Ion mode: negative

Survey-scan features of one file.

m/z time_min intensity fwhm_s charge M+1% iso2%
146.025 6.18 3.6e4 13 - - -
373.063 6.20 2.1e5 80 - - -
380.053 6.20 1.7e5 60 - - -
387.019 6.20 8.2e4 40 - - -
190.950 6.20 7.9e4 26 - - -
294.983 6.20 4.3e4 17 - - -
172.949 6.20 4.0e4 18 - - -
341.014 6.20 3.6e4 22 - - -
122.025 6.23 3.7e4 36 - - -
169.099 6.25 5.9e4 89 - - -
143.035 6.25 5.2e4 21 - - -
363.057 6.25 5.1e4 8 - - -
169.015 6.25 4.9e4 29 - - -
233.019 6.28 4.1e4 4 - - -
83.014 6.30 5.1e5 27 - - -
405.030 6.30 9.4e4 44 - - -
134.046 6.30 6.6e4 6 - - -
185.112 6.30 5.2e4 9 - - -
130.993 6.30 4.0e4 26 - - -
397.009 6.33 7.1e4 29 - - -
162.970 6.33 5.8e4 20 - - -
433.080 6.33 5.1e4 38 - - -
159.030 6.33 4.5e4 12 - - -
173.004 6.33 4.0e4 6 - - -
180.990 6.35 5.6e4 77 - - -
101.036 6.35 4.5e4 9 - - -
157.051 6.35 4.2e4 60 - - -
185.082 6.35 3.7e4 6 - - -
683.115 6.37 4.4e4 36 - - -
260.046 6.38 6.9e4 5 - - -
377.035 6.38 6.1e4 42 - - -
189.022 6.38 4.8e4 45 - - -
87.020 6.38 3.8e4 6 - - -
208.047 6.38 3.8e4 9 - - -
115.004 6.40 4.3e5 11 - - -
129.059 6.40 5.5e4 20 - - -
123.057 6.40 4.8e4 20 - - -
269.029 6.40 3.9e4 6 - - -
129.014 6.43 7.0e4 9 - - -
163.081 6.43 5.4e4 17 - - -
191.092 6.43 5.2e4 18 - - -
178.044 6.45 1.4e5 110 - - -
178.051 6.45 1.1e5 33 - - -
302.052 6.45 8.1e4 6 - - -
375.039 6.45 7.2e4 3 - - -
174.041 6.45 6.2e4 6 - - -
368.056 6.45 5.4e4 5 - - -
426.058 6.45 5.0e4 5 - - -
172.958 6.45 4.7e4 36 - - -
146.025 6.45 3.9e4 51 - - -
261.043 6.48 1.9e5 23 - - -
155.002 6.48 1.6e5 105 - - -
357.057 6.48 1.5e5 48 - - -
129.030 6.48 1.3e5 6 - - -
163.019 6.48 1.2e5 21 - - -
310.050 6.48 6.6e4 12 - - -
459.026 6.48 5.8e4 23 - - -
194.989 6.48 5.8e4 6 - - -
157.087 6.48 5.6e4 27 - - -
317.052 6.48 4.0e4 15 - - -
72.993 6.53 1.0e5 6 - - -
163.032 6.53 8.7e4 11 - - -
101.036 6.53 3.8e4 11 - - -
351.039 6.55 2.3e5 39 1 14 -
291.053 6.55 1.6e5 41 - - -
361.058 6.55 1.1e5 39 - - -
333.028 6.55 6.7e4 51 - - -
129.015 6.56 7.0e4 14 - - -
101.061 6.56 5.7e4 63 - - -
109.041 6.56 4.1e4 51 - - -
317.033 6.58 1.4e5 44 - - -
266.999 6.58 6.0e4 65 - - -
336.047 6.60 2.9e5 42 - - -
114.936 6.61 3.6e4 38 - - -
426.070 6.63 1.1e5 11 - - -
350.043 6.63 6.2e4 14 - - -
375.039 6.63 5.3e4 3 - - -
363.057 6.63 4.4e4 35 - - -
305.033 6.63 4.1e4 30 - - -
129.025 6.63 6.0e4 12 - - -
163.081 6.63 5.3e4 14 - - -
191.090 6.63 4.0e4 30 - - -
465.051 6.65 1.1e5 23 - - -
369.015 6.65 8.4e4 24 - - -
362.054 6.66 3.8e5 68 - - -
443.069 6.66 8.6e4 16 - - -
218.104 6.66 6.4e4 36 - - -
453.051 6.66 5.4e4 35 - - -
290.057 6.66 3.9e4 25 - - -
154.088 6.66 3.7e4 9 - - -
179.045 6.66 3.7e4 14 - - -
159.015 6.68 5.6e4 48 - - -
380.065 6.71 3.1e5 44 - - -
334.059 6.71 1.9e5 25 - - -
379.059 6.71 7.6e4 39 - - -
353.054 6.71 5.8e4 18 - - -
333.063 6.71 4.9e4 25 - - -
390.983 6.71 4.9e4 67 - - -
316.037 6.71 4.4e4 35 - - -
841.156 6.71 4.2e4 17 - - -
